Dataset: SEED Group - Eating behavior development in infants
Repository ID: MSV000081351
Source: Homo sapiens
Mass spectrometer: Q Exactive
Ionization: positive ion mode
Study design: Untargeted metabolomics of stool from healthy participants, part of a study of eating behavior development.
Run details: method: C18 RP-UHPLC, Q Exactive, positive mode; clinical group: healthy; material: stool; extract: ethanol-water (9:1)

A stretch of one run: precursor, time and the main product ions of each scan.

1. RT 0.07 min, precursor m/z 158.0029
peak 55.935 / 5.31
peak 78.997 / 9.23
peak 97.008 / 40.45
peak 106.992 / 47.53
peak 112.112 / 2.18
peak 125.003 / 100.00
peak 128.951 / 5.69
peak 135.945 / 2.88
peak 146.961 / 3.38

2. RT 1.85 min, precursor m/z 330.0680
peak 84.080 / 2.97
peak 86.095 / 4.13
peak 87.043 / 12.29
peak 89.058 / 7.03
peak 131.070 / 3.48
peak 133.086 / 3.72
peak 175.097 / 3.18
peak 225.080 / 3.81
peak 239.149 / 2.34
peak 289.041 / 20.08
peak 307.052 / 100.00
peak 308.055 / 5.26
peak 325.063 / 12.61
peak 330.068 / 2.67

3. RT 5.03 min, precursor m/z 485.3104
peak 81.070 / 75.24
peak 93.070 / 53.76
peak 95.086 / 100.00
peak 107.086 / 45.78
peak 119.086 / 45.36
peak 121.101 / 48.36
peak 131.086 / 47.80
peak 145.101 / 64.50
peak 191.107 / 71.19
peak 217.123 / 50.78
peak 221.153 / 47.31
peak 235.132 / 60.35
peak 301.180 / 47.12
peak 467.300 / 49.78

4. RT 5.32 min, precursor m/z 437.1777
peak 337.112 / 3.24
peak 373.136 / 15.38
peak 391.147 / 100.00
peak 392.150 / 7.79
peak 396.152 / 4.24
peak 409.158 / 13.89
peak 414.164 / 15.58
peak 432.175 / 5.19

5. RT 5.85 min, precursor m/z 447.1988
peak 95.084 / 4.38
peak 132.011 / 3.72
peak 365.144 / 8.31
peak 383.156 / 6.28
peak 392.162 / 10.09
peak 392.664 / 4.28
peak 401.167 / 63.92
peak 401.669 / 8.54
peak 402.169 / 5.35
peak 410.172 / 3.79
peak 419.178 / 100.00
peak 420.181 / 8.83
peak 437.188 / 10.93
peak 442.193 / 3.68

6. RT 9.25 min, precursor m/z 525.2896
peak 184.889 / 35.74
peak 227.201 / 7.64
peak 252.876 / 37.13
peak 320.862 / 7.68
peak 380.009 / 6.27
peak 425.021 / 6.04
peak 480.115 / 6.06
peak 525.285 / 100.00
